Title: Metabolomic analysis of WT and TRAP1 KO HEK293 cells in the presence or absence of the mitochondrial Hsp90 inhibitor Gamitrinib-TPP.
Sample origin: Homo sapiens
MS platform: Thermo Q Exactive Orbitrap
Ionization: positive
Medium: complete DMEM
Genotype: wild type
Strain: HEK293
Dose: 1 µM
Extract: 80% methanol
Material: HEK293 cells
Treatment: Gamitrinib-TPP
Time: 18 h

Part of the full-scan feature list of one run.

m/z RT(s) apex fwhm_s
270.064 678 3.0e5 15
176.103 679 3.4e6 14
220.081 679 7.3e5 18
252.108 680 1.0e6 15
268.103 680 9.2e5 15
234.097 680 3.0e5 14
352.054 681 4.8e5 22
348.070 681 4.0e5 16
317.095 683 3.8e5 12
659.139 683 3.0e5 16
306.075 684 3.0e5 16
615.175 685 1.5e6 13
179.048 685 6.4e5 15
233.059 685 3.4e5 15
308.091 686 7.8e7 15
184.064 686 5.1e5 7
102.055 687 4.9e5 5
83.060 689 2.0e6 13
491.157 689 1.6e6 12
637.157 689 1.1e6 16
245.113 690 2.0e6 14
367.139 690 1.3e6 13
513.139 690 1.2e6 14
131.053 690 1.1e6 5
149.058 691 7.4e5 6
330.073 692 9.3e6 21
346.047 692 1.8e6 19
184.065 692 5.7e5 14
262.050 693 4.2e6 20
185.071 693 2.9e5 18
184.073 694 7.9e7 21
114.091 694 2.3e6 405
399.144 694 1.7e6 23
222.029 694 2.9e5 20
148.054 696 2.1e6 8
206.055 696 1.9e6 23
148.065 696 1.8e6 13
130.159 696 7.0e5 683
148.052 696 6.7e5 14
148.070 696 4.7e5 13
595.158 696 4.6e5 12
617.140 696 3.3e5 12
148.048 696 3.2e5 13
130.054 696 3.0e5 13
84.044 697 3.8e6 7
156.042 697 1.0e6 20
561.197 697 4.5e5 14
493.123 697 3.4e5 15
148.060 698 3.7e8 15
130.050 698 5.4e7 15
102.055 698 4.7e6 14
171.076 698 4.7e6 15
212.095 698 3.2e6 17
83.060 698 2.1e6 34
149.058 698 1.5e6 12
131.034 698 7.1e5 14
295.113 698 6.5e5 14
340.028 698 6.1e5 15
184.066 698 4.9e5 18
400.148 698 3.0e5 20
435.128 699 2.6e6 13
118.086 699 1.1e6 17
310.113 699 7.4e5 11
132.102 699 5.1e5 271
270.064 699 5.1e5 15
471.141 699 3.0e5 14
288.074 700 8.3e6 15
84.044 700 3.6e6 7
310.056 700 1.8e6 14
332.095 700 7.0e5 9
126.022 700 4.7e5 17
148.049 700 3.3e5 7
172.060 700 3.0e5 14
131.053 702 2.6e6 11
168.032 702 3.7e5 13
130.045 702 3.6e5 11
332.038 704 6.4e5 15
192.024 705 1.2e6 18
170.042 705 6.1e5 17
162.076 706 3.4e6 13
124.087 706 7.6e5 367
231.097 706 4.6e5 12
144.066 706 3.4e5 8
361.059 706 2.8e5 10
285.119 712 3.6e5 15
134.045 714 2.4e6 12
178.009 714 3.4e5 12
309.165 719 6.0e5 21
255.059 719 3.8e5 12
228.027 719 3.8e5 12
212.053 720 3.7e6 12
492.126 721 3.1e5 14
470.144 722 1.3e6 15
310.113 724 6.3e6 15
332.095 724 1.2e6 14
292.103 724 1.1e6 15
105.042 724 8.8e5 28
104.071 724 7.3e5 64
203.053 724 5.9e5 16
234.077 724 5.5e5 26
118.086 725 1.0e6 435
244.079 725 5.3e5 14
173.021 735 5.1e5 13
220.019 736 4.4e5 9
276.119 736 4.2e5 14
198.037 738 5.1e5 10
242.077 738 3.0e5 14
245.057 739 1.2e6 9
492.126 743 6.4e5 12
134.027 743 2.9e5 16
223.075 744 1.1e7 16
445.061 744 8.1e5 16
216.014 744 5.4e5 20
184.073 745 4.0e6 16
83.060 745 1.8e6 91
434.110 745 8.0e5 12
470.144 746 3.0e6 12
634.114 746 7.7e5 11
213.040 746 5.6e5 12
656.097 746 3.9e5 12
212.043 748 5.0e7 12
423.079 748 3.1e6 12
132.077 748 2.7e6 15
130.050 748 1.0e6 39
262.051 748 5.3e5 14
234.025 749 1.6e6 20
114.066 749 3.2e5 21
337.171 750 6.2e6 15
309.165 751 2.4e6 12
295.150 751 5.8e5 17
263.124 752 6.8e5 11
205.082 752 2.9e5 11
428.037 754 1.7e6 18
608.089 755 1.8e6 14
385.127 756 1.4e6 13
625.115 756 5.7e5 13
630.071 757 3.6e5 11
204.087 761 4.1e6 9
186.076 761 1.1e6 9
138.055 761 5.9e5 10
416.860 766 8.6e5 23
438.842 766 7.8e5 30
191.066 766 3.1e5 14
192.032 768 2.4e6 14
336.894 768 4.2e5 31
146.027 768 3.7e5 14
433.887 769 5.2e5 24
310.113 796 1.1e7 17
292.103 796 8.5e5 14
332.095 799 6.4e5 13
584.089 814 5.8e5 15
405.009 814 3.3e5 23
508.003 815 7.2e6 17
570.999 815 1.7e6 17
529.985 815 6.1e5 20
529.971 815 5.1e5 14
627.949 815 3.9e5 17
206.078 815 3.4e5 182
525.030 817 4.5e5 15
222.055 817 4.0e5 20
181.028 818 5.9e5 26
247.094 820 7.0e5 26
422.036 824 4.6e5 26
136.062 828 1.4e6 34
277.103 828 5.7e5 13
248.076 839 3.4e5 22
274.014 840 4.0e5 17
203.150 844 5.8e5 24
309.165 845 3.3e5 21
613.159 846 3.4e6 14
635.141 846 5.6e5 14
277.103 861 3.0e5 14
305.098 864 1.0e6 13
327.080 864 9.1e5 13
189.160 871 3.3e5 21
263.087 873 1.1e6 13
249.072 878 4.1e5 13
142.939 879 3.3e5 18
183.965 879 2.9e5 18
502.002 890 1.3e6 18
484.976 890 5.9e5 17
506.959 891 3.5e5 18
483.992 908 6.2e5 20
133.097 919 1.3e6 30
116.071 919 3.3e5 47
142.948 940 5.9e5 251
523.998 953 5.6e5 20
250.038 979 5.0e5 30
147.113 986 1.2e7 25
130.086 986 3.4e6 26
169.095 987 4.0e5 29
191.077 987 3.6e5 28
175.119 1019 2.7e7 33
197.101 1019 3.9e5 26
130.098 1019 3.0e5 31
176.116 1020 3.7e5 34
163.133 1033 3.3e5 496
322.077 1049 2.1e6 16
344.059 1050 1.6e6 16
102.128 1094 3.3e5 739
123.055 1120 3.9e5 44
158.154 1128 1.2e6 46
124.087 1250 7.5e5 7
98.071 1286 1.0e7 5
127.050 1286 3.1e5 5
126.055 1286 2.8e5 8
123.079 1287 1.3e7 17
129.127 1287 2.6e6 4
85.040 1287 1.6e6 10
194.129 1287 6.5e5 18
115.073 1287 5.8e5 10
164.118 1287 5.2e5 16
178.134 1287 2.8e5 16
84.081 1288 9.8e6 8
101.096 1288 5.5e6 15
223.064 1288 4.0e6 17
297.082 1288 3.3e6 17
87.080 1288 2.7e6 13
71.086 1288 2.1e6 13
98.096 1288 2.1e6 12
126.102 1288 1.3e6 8
128.118 1288 1.0e6 8
299.062 1288 6.8e5 5
372.319 1288 5.7e5 19
298.081 1288 5.7e5 17
224.063 1288 4.9e5 17
299.079 1288 4.4e5 17
116.107 1288 4.2e5 16
322.077 1288 4.0e5 5
83.085 1288 3.9e5 15
73.065 1288 3.6e5 14
145.097 1289 3.4e6 4
101.071 1289 3.3e6 6
87.092 1289 2.8e6 4
83.060 1289 2.5e6 16
99.055 1289 1.8e6 13
131.081 1289 1.7e6 4
133.061 1289 1.5e6 6
87.055 1289 1.4e6 4
113.071 1289 1.3e6 6
127.086 1289 1.2e6 10
129.102 1289 1.1e6 8
128.082 1289 9.8e5 10
75.055 1289 9.4e5 5
130.097 1289 9.3e5 8
111.092 1289 8.4e5 5
141.066 1289 8.4e5 6
97.076 1289 7.5e5 6
129.066 1289 7.5e5 9
113.107 1289 6.9e5 4
145.061 1289 6.6e5 4
105.066 1289 6.4e5 5
126.066 1289 6.2e5 20
156.077 1289 6.2e5 20
116.082 1289 6.0e5 6
142.098 1289 5.7e5 8
220.081 1289 5.3e5 9
157.061 1289 5.0e5 9
144.113 1289 4.7e5 5
132.077 1289 4.2e5 6
146.092 1289 4.0e5 10
170.092 1289 4.0e5 9
160.097 1289 4.0e5 12
161.056 1289 3.7e5 10
149.056 1289 3.4e5 10
136.060 1289 3.3e5 5
144.077 1289 3.0e5 6
72.081 1289 2.9e5 6
104.071 1291 1.2e7 5
102.055 1291 9.2e6 4
120.066 1291 4.8e6 5
118.050 1291 4.3e6 4
117.066 1291 4.2e6 5
100.063 1291 3.6e6 10
162.076 1291 3.3e6 12
89.071 1291 2.9e6 4
85.076 1291 2.9e6 6
103.087 1291 2.7e6 4
114.091 1291 2.6e6 13
103.050 1291 2.3e6 4
134.045 1291 1.9e6 10
100.039 1291 1.7e6 5
147.076 1291 1.7e6 5
88.076 1291 1.6e6 5
90.055 1291 1.5e6 5
143.081 1291 1.5e6 5
161.092 1291 1.5e6 6
101.107 1291 1.5e6 4
116.070 1291 1.5e6 6
130.086 1291 1.4e6 5
76.039 1291 1.4e6 5
117.102 1291 1.3e6 8
124.082 1291 1.3e6 9
86.060 1291 1.2e6 5
132.065 1291 1.2e6 5
115.087 1291 1.2e6 4
159.076 1291 1.1e6 5
146.081 1291 1.1e6 5
74.060 1291 1.1e6 17
130.050 1291 1.0e6 19
118.086 1291 9.9e5 5
119.082 1291 9.7e5 5
132.102 1291 8.6e5 5
147.113 1291 8.5e5 6
99.092 1291 8.5e5 5
88.039 1291 8.0e5 5
150.040 1291 8.0e5 10
148.060 1291 7.9e5 4
114.055 1291 7.6e5 5
159.113 1291 7.6e5 6
160.060 1291 7.4e5 6
203.103 1291 7.2e5 10
128.071 1291 7.1e5 5
176.055 1291 7.0e5 10
177.087 1291 7.0e5 9
175.071 1291 6.9e5 8
100.076 1291 6.6e5 5
133.097 1291 6.2e5 9
157.097 1291 6.1e5 5
175.108 1291 5.9e5 6
171.113 1291 5.8e5 5
84.056 1291 5.7e5 18
144.065 1291 5.2e5 5
158.092 1291 5.2e5 9
132.113 1291 5.2e5 6
176.092 1291 4.4e5 12
163.108 1291 4.4e5 5
169.097 1291 4.3e5 6
164.092 1291 4.1e5 5
155.082 1291 4.0e5 5
98.060 1291 4.0e5 6
115.050 1291 3.8e5 8
74.096 1291 3.6e5 5
124.080 1291 3.5e5 9
92.071 1291 3.3e5 5
190.107 1291 3.0e5 5
174.087 1291 3.0e5 4
171.076 1291 2.9e5 5
129.091 1291 2.9e5 18
158.081 1291 2.9e5 10
112.076 1291 2.9e5 10
124.087 1293 1.8e8 18
98.071 1293 1.7e7 10
129.127 1293 2.8e6 8
125.084 1293 2.3e6 18
163.098 1293 1.4e6 18
73.047 1293 8.6e5 13
127.112 1293 5.6e5 18
137.095 1293 3.7e5 16
220.181 1293 3.3e5 18
391.284 1293 3.2e5 19
114.073 1294 1.3e7 18
149.082 1294 3.8e6 16
81.045 1294 3.3e6 18
135.079 1294 1.9e6 18
90.073 1294 1.7e6 18
161.082 1294 1.5e6 18
139.074 1294 1.0e6 16
112.112 1294 9.3e5 18
111.079 1294 8.2e5 11
97.063 1294 7.2e5 19
136.087 1294 5.2e5 22
111.117 1294 4.3e5 18
180.096 1294 2.8e5 18
113.096 1294 2.8e5 15
124.083 1296 1.1e6 16
98.071 1297 1.8e7 6
99.079 1297 5.7e6 14
100.063 1297 4.8e6 9
129.127 1297 2.4e6 6
72.068 1297 1.2e6 15
94.053 1297 1.2e6 13
115.112 1297 8.6e5 16
112.063 1297 5.3e5 16
115.073 1297 5.0e5 6
107.060 1297 4.6e5 14
96.056 1297 3.7e5 16
124.051 1297 3.2e5 18
104.071 1298 8.8e6 5
102.055 1298 5.8e6 5
120.066 1298 3.0e6 5
117.066 1298 2.9e6 5
145.097 1298 2.5e6 5
118.050 1298 2.4e6 5
89.071 1298 2.2e6 5
85.040 1298 1.8e6 8
178.109 1298 1.6e6 18
103.050 1298 1.4e6 4
88.076 1298 1.3e6 6
161.092 1298 1.2e6 5
124.082 1298 1.2e6 15
131.081 1298 1.1e6 5
166.109 1298 1.1e6 16
130.086 1298 1.1e6 5
117.102 1298 1.1e6 4
143.081 1298 1.0e6 5
176.106 1298 1.0e6 13
90.055 1298 1.0e6 5
87.055 1298 9.7e5 6
133.061 1298 9.6e5 5
